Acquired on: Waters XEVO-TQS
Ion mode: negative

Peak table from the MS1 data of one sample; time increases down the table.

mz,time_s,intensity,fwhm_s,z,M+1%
178.998,165,9.0e6,100,-,-
200.958,165,5.9e6,50,-,-
151.149,165,5.9e6,74,-,-
150.957,165,5.5e6,50,-,-
151.277,165,5.0e6,50,-,-
314.462,165,4.5e6,42,-,-
150.637,165,4.1e6,90,-,-
314.270,165,4.0e6,47,-,-
314.398,165,3.8e6,42,-,-
314.206,165,3.4e6,37,-,-
314.334,165,3.3e6,47,-,-
314.142,165,3.2e6,29,-,-
150.509,165,3.2e6,79,-,-
311.518,165,2.5e6,40,-,-
216.194,165,2.3e6,18,-,-
116.512,167,9.6e6,126,-,-
151.021,167,7.1e6,42,-,-
478.083,167,5.6e6,84,-,-
150.701,167,4.9e6,32,-,-
284.374,167,4.4e6,108,-,-
146.859,167,4.3e6,24,-,-
314.718,167,4.1e6,66,-,-
314.590,167,3.4e6,50,-,-
301.851,167,3.4e6,16,-,-
147.115,167,3.3e6,29,-,-
314.526,167,3.2e6,42,-,-
305.436,167,3.2e6,37,-,-
305.180,167,3.2e6,34,-,-
301.595,167,3.0e6,34,-,-
301.979,167,2.9e6,26,-,-
62.219,167,2.3e6,26,-,-
140.521,170,8.3e6,53,-,-
150.829,170,5.7e6,50,-,-
146.923,170,4.5e6,29,-,-
146.667,170,3.8e6,34,-,-
141.417,170,3.7e6,34,-,-
146.795,170,3.5e6,47,-,-
292.825,170,2.4e6,34,-,-
218.883,170,2.3e6,24,-,-
311.902,170,1.8e6,26,-,-
312.606,172,5.2e6,40,-,-
312.094,172,4.9e6,50,-,-
325.921,172,2.3e6,21,-,-
313.118,172,2.0e6,16,-,-
179.190,175,9.6e6,92,-,-
215.170,175,8.6e6,50,-,-
178.742,175,7.8e6,113,-,-
312.798,175,5.9e6,34,-,-
312.734,175,5.6e6,74,-,-
201.150,175,5.3e6,45,-,-
312.414,175,5.2e6,58,-,-
146.987,175,5.2e6,26,-,-
200.894,175,5.1e6,58,-,-
303.516,175,4.9e6,45,-,-
312.862,175,4.2e6,66,-,-
296.666,175,3.9e6,69,-,-
303.323,175,3.9e6,40,-,-
310.429,175,3.8e6,21,-,-
312.158,175,3.8e6,69,-,-
305.884,175,3.5e6,42,-,-
218.499,175,3.3e6,16,-,-
61.707,175,2.9e6,29,-,-
146.475,175,2.7e6,32,-,-
305.948,175,2.4e6,34,-,-
124.195,178,9.5e6,58,-,-
207.872,178,7.5e6,21,-,-
141.353,178,6.4e6,50,-,-
283.862,178,4.7e6,82,-,-
292.761,178,3.6e6,21,-,-
294.937,178,3.5e6,42,-,-
146.539,178,3.4e6,32,-,-
294.681,178,3.4e6,34,-,-
305.756,178,3.3e6,40,-,-
298.842,178,2.9e6,40,-,-
478.723,178,2.8e6,24,-,-
299.162,178,2.7e6,37,-,-
298.778,178,2.3e6,16,-,-
294.233,178,2.1e6,29,-,-
217.283,180,1.2e7,53,-,-
214.274,180,1.1e7,45,-,-
216.322,180,7.1e6,47,-,-
217.347,180,7.0e6,50,-,-
303.772,180,4.7e6,29,-,-
204.287,180,4.6e6,66,-,-
303.451,180,3.9e6,58,-,-
301.659,180,3.5e6,45,-,-
305.628,180,3.3e6,26,-,-
201.342,180,3.3e6,47,-,-
301.403,180,3.0e6,29,-,-
303.195,180,2.8e6,40,-,-
292.569,180,2.7e6,32,-,-
147.179,180,2.6e6,29,-,-
200.509,180,2.5e6,18,-,-
217.859,180,2.3e6,32,-,-
292.377,180,2.3e6,26,-,-
214.338,183,1.3e7,50,-,-
117.153,183,1.2e7,126,-,-
212.353,183,1.0e7,53,-,-
216.386,183,9.6e6,55,-,-
213.185,183,7.2e6,53,-,-
214.210,183,6.0e6,45,-,-
117.281,183,5.5e6,126,-,-
207.744,183,4.6e6,37,-,-
208.064,183,4.6e6,29,-,-
147.051,183,4.3e6,42,-,-
305.820,183,4.1e6,29,-,-
207.424,183,3.7e6,53,-,-
217.411,183,3.7e6,53,-,-
303.259,183,3.5e6,34,-,-
304.092,183,2.9e6,29,-,-
213.121,186,1.2e7,50,-,-
203.326,186,1.1e7,45,-,-
203.262,186,7.1e6,42,-,-
201.022,186,5.5e6,24,-,-
201.278,186,5.2e6,21,-,-
215.234,186,5.0e6,50,-,-
201.086,186,4.7e6,53,-,-
222.084,186,4.2e6,18,-,-
200.829,186,4.1e6,53,-,-
216.258,186,3.9e6,45,-,-
200.701,186,3.7e6,53,-,-
200.637,186,3.4e6,34,-,-
305.500,186,3.3e6,37,-,-
314.975,186,2.5e6,37,-,-
178.806,188,9.2e6,121,-,-
207.808,188,6.7e6,45,-,-
207.936,188,5.8e6,45,-,-
208.000,188,5.6e6,53,-,-
206.271,188,5.3e6,34,-,-
201.214,188,4.7e6,26,-,-
303.836,188,4.6e6,34,-,-
200.765,188,4.6e6,24,-,-
294.553,188,4.4e6,26,-,-
303.900,188,3.9e6,58,-,-
294.489,188,3.7e6,34,-,-
292.633,188,3.5e6,40,-,-
314.910,188,3.3e6,47,-,-
294.809,188,3.1e6,40,-,-
305.372,188,3.1e6,34,-,-
294.361,188,3.0e6,26,-,-
292.505,188,2.8e6,53,-,-
295.001,188,2.7e6,21,-,-
203.198,188,2.6e6,47,-,-
301.211,188,2.5e6,32,-,-
299.226,188,2.4e6,34,-,-
218.755,188,2.3e6,34,-,-
295.065,188,2.0e6,40,-,-
140.713,191,1.2e7,53,-,-
140.585,191,8.8e6,55,-,-
212.289,191,8.6e6,47,-,-
303.387,191,6.2e6,40,-,-
303.708,191,6.2e6,29,-,-
207.488,191,5.5e6,45,-,-
303.644,191,5.3e6,29,-,-
213.249,191,4.7e6,47,-,-
305.692,191,4.0e6,34,-,-
292.312,191,3.3e6,26,-,-
129.957,191,3.2e6,37,-,-
294.745,191,3.1e6,34,-,-
294.873,191,3.1e6,45,-,-
306.012,191,2.3e6,11,-,-
303.579,194,4.5e6,53,-,-
208.128,194,4.0e6,40,-,-
303.964,194,4.0e6,29,-,-
301.723,194,3.6e6,37,-,-
301.915,194,3.5e6,26,-,-
115.360,194,3.5e6,74,-,-
294.617,194,3.4e6,42,-,-
301.531,194,3.3e6,32,-,-
305.564,194,3.0e6,42,-,-
294.425,194,3.0e6,26,-,-
301.339,194,3.0e6,40,-,-
179.447,194,2.9e6,58,-,-
215.298,194,2.8e6,34,-,-
301.467,194,2.8e6,32,-,-
292.441,194,2.7e6,21,-,-
294.297,194,2.6e6,26,-,-
284.566,194,2.3e6,53,-,-
127.973,196,5.7e6,26,-,-
128.037,196,5.3e6,16,-,-
127.781,196,5.0e6,8,-,-
127.845,196,4.9e6,11,-,-
128.101,196,4.8e6,24,-,-
127.717,196,4.7e6,26,-,-
312.542,196,4.7e6,13,-,-
62.027,196,4.1e6,87,-,-
127.652,196,3.9e6,24,-,-
218.051,196,3.2e6,16,-,-
313.054,196,3.2e6,63,-,-
127.588,196,2.4e6,13,-,-
117.345,196,2.1e6,32,-,-
310.685,199,7.3e6,92,-,-
61.835,199,5.1e6,45,-,-
312.478,199,4.7e6,55,-,-
297.050,199,4.7e6,55,-,-
296.794,199,4.5e6,71,-,-
296.986,199,3.8e6,129,-,-
61.579,199,3.5e6,53,-,-
62.155,199,3.4e6,68,-,-
451.006,199,3.1e6,34,-,-
134.951,199,3.1e6,29,-,-
314.654,199,3.0e6,47,-,-
135.015,199,2.7e6,18,-,-
130.149,199,2.6e6,26,-,-
297.434,199,2.2e6,16,-,-
204.351,199,1.9e6,18,-,-
283.542,201,1.3e7,40,-,-
114.400,201,1.2e7,126,-,-
310.941,201,1.0e7,26,-,-
311.070,201,1.0e7,37,-,-
254.606,201,9.4e6,42,-,-
310.621,201,9.3e6,32,-,-
310.813,201,9.3e6,40,-,-
449.981,201,9.2e6,24,-,-
311.390,201,7.6e6,29,-,-
450.045,201,7.5e6,34,-,-
450.366,201,7.3e6,42,-,-
450.237,201,7.2e6,47,-,-
450.173,201,7.2e6,87,-,-
450.302,201,7.1e6,37,-,-
324.577,201,6.7e6,32,-,-
450.430,201,6.3e6,34,-,-
450.558,201,6.0e6,13,-,-
478.019,201,5.9e6,34,-,-
283.670,201,5.5e6,97,-,-
449.725,201,5.4e6,37,-,-
478.275,201,5.3e6,82,-,-
478.211,201,4.7e6,95,-,-
284.438,201,4.4e6,32,-,-
477.891,201,4.3e6,53,-,-
311.518,201,4.2e6,40,-,-
61.771,201,4.0e6,24,-,-
325.601,201,4.0e6,61,-,-
61.963,201,3.9e6,76,-,-
449.661,201,3.8e6,82,-,-
477.763,201,3.5e6,61,-,-
256.462,201,3.5e6,79,-,-
256.398,201,3.4e6,40,-,-
325.665,201,2.9e6,42,-,-
450.750,201,2.9e6,74,-,-
311.582,201,2.8e6,40,-,-
297.370,201,2.8e6,40,-,-
326.049,201,2.6e6,42,-,-
312.030,201,2.4e6,74,-,-
325.729,201,2.4e6,26,-,-
479.299,201,2.2e6,45,-,-
179.254,204,8.7e6,100,-,-
255.566,204,8.2e6,50,-,-
450.109,204,8.0e6,32,-,-
121.122,204,7.3e6,21,-,-
338.853,204,6.7e6,34,-,-
449.853,204,6.3e6,37,-,-
477.955,204,6.2e6,26,-,-
120.738,204,6.2e6,13,-,-
178.614,204,6.1e6,97,-,-
151.213,204,5.5e6,21,-,-
179.382,204,4.9e6,92,-,-
338.725,204,4.8e6,53,-,-
120.546,204,4.5e6,11,-,-
325.537,204,4.2e6,79,-,-
283.798,204,4.2e6,42,-,-
478.147,204,4.1e6,82,-,-
296.922,204,3.9e6,42,-,-
296.730,204,3.8e6,126,-,-
130.341,204,3.7e6,13,-,-
120.482,204,3.6e6,11,-,-
256.334,204,3.5e6,47,-,-
451.198,204,3.0e6,29,-,-
129.893,204,2.7e6,34,-,-
450.942,204,2.5e6,32,-,-
326.113,204,2.2e6,40,-,-
94.872,204,2.0e6,24,-,-
284.630,204,2.0e6,21,-,-
165.298,207,1.2e7,16,-,-
120.994,207,1.1e7,13,-,-
121.058,207,1.1e7,13,-,-
120.802,207,9.9e6,16,-,-
283.606,207,8.7e6,103,-,-
164.465,207,8.5e6,13,-,-
120.866,207,8.0e6,16,-,-
120.930,207,7.7e6,16,-,-
121.186,207,7.6e6,16,-,-
120.674,207,6.2e6,13,-,-
121.250,207,5.7e6,16,-,-
164.401,207,5.1e6,11,-,-
165.362,207,5.1e6,16,-,-
120.610,207,4.9e6,18,-,-
121.314,207,4.7e6,13,-,-
283.734,207,4.5e6,97,-,-
256.142,207,4.3e6,95,-,-
61.707,207,4.3e6,42,-,-
256.078,207,4.2e6,84,-,-
165.426,207,4.1e6,11,-,-
297.178,207,3.7e6,45,-,-
61.643,207,2.9e6,50,-,-
121.378,207,2.9e6,11,-,-
165.682,207,2.3e6,16,-,-
62.283,207,2.1e6,21,-,-
451.262,207,2.1e6,37,-,-
129.765,207,1.8e6,13,-,-
284.182,209,5.7e6,37,-,-
449.789,209,5.4e6,34,-,-
284.118,209,5.0e6,66,-,-
477.827,209,4.9e6,29,-,-
450.686,209,4.7e6,37,-,-
256.206,209,4.2e6,45,-,-
255.950,209,3.8e6,42,-,-
130.085,209,3.8e6,34,-,-
297.242,209,3.3e6,58,-,-
326.305,209,2.7e6,58,-,-
130.277,209,2.6e6,37,-,-
326.177,209,2.5e6,40,-,-
325.857,209,2.4e6,18,-,-
282.646,212,1.1e7,47,-,-
311.262,212,8.7e6,29,-,-
449.917,212,6.2e6,90,-,-
130.021,212,4.8e6,37,-,-
478.467,212,4.4e6,111,-,-
62.091,212,3.7e6,87,-,-
477.699,212,3.6e6,26,-,-
325.793,212,2.8e6,11,-,-
478.851,212,2.6e6,21,-,-
479.491,212,2.1e6,24,-,-
326.433,212,1.9e6,18,-,-
324.513,215,4.8e6,42,-,-
296.602,215,3.2e6,103,-,-
338.533,215,2.8e6,29,-,-
340.197,215,1.9e6,26,-,-
479.171,215,1.8e6,37,-,-
211.713,215,1.5e6,13,-,-
211.073,217,8.0e6,21,-,-
478.403,217,6.3e6,29,-,-
210.561,217,5.2e6,16,-,-
478.339,217,4.5e6,32,-,-
284.054,217,4.4e6,58,-,-
210.625,217,4.2e6,32,-,-
451.134,217,3.0e6,74,-,-
225.669,217,2.5e6,16,-,-
211.521,217,2.4e6,16,-,-
326.241,217,2.4e6,29,-,-
325.921,217,2.2e6,24,-,-
210.433,217,2.2e6,26,-,-
478.915,217,1.9e6,21,-,-
211.137,220,8.0e6,24,-,-
116.384,220,6.5e6,126,-,-
210.945,220,6.3e6,32,-,-
210.817,220,5.5e6,32,-,-
311.454,220,5.5e6,53,-,-
211.265,220,5.3e6,42,-,-
210.753,220,4.7e6,29,-,-
211.329,220,3.4e6,40,-,-
339.557,220,2.8e6,74,-,-
224.133,220,2.0e6,24,-,-
210.881,222,7.2e6,24,-,-
211.009,222,6.7e6,29,-,-
210.689,222,6.6e6,18,-,-
211.457,222,4.2e6,21,-,-
61.899,222,3.3e6,66,-,-
211.649,222,2.8e6,24,-,-
225.605,222,2.3e6,11,-,-
211.201,225,6.7e6,29,-,-
210.497,225,4.4e6,18,-,-
211.393,225,3.5e6,26,-,-
146.667,225,3.3e6,32,-,-
451.326,225,2.7e6,47,-,-
146.923,228,2.9e6,69,-,-
292.825,230,3.1e6,18,-,-
365.291,230,2.2e6,16,-,-
116.448,233,7.9e6,126,-,-
146.987,233,2.9e6,26,-,-
303.516,233,2.5e6,11,-,-
304.988,233,2.3e6,11,-,-
147.244,233,2.0e6,21,-,-
222.724,233,1.5e6,21,-,-
205.375,236,1.2e7,21,-,-
206.207,236,9.3e6,45,-,-
123.427,236,7.0e6,42,-,-
303.451,236,3.6e6,16,-,-
125.348,236,3.6e6,53,-,-
301.403,236,3.0e6,16,-,-
305.180,236,2.7e6,16,-,-
301.531,236,2.5e6,18,-,-
304.732,236,2.1e6,26,-,-
292.569,236,1.9e6,24,-,-
215.106,238,1.2e7,42,-,-
117.217,238,9.2e6,126,-,-
215.170,238,8.1e6,42,-,-
200.894,238,7.3e6,37,-,-
205.247,238,6.2e6,42,-,-
303.644,238,4.8e6,8,-,-
303.772,238,4.6e6,16,-,-
147.115,238,3.8e6,16,-,-
305.564,238,3.6e6,11,-,-
298.842,238,3.4e6,40,-,-
305.052,238,3.3e6,21,-,-
294.809,238,3.1e6,11,-,-
298.394,238,3.0e6,26,-,-
299.226,238,3.0e6,32,-,-
294.297,238,2.7e6,16,-,-
478.787,238,2.5e6,47,-,-
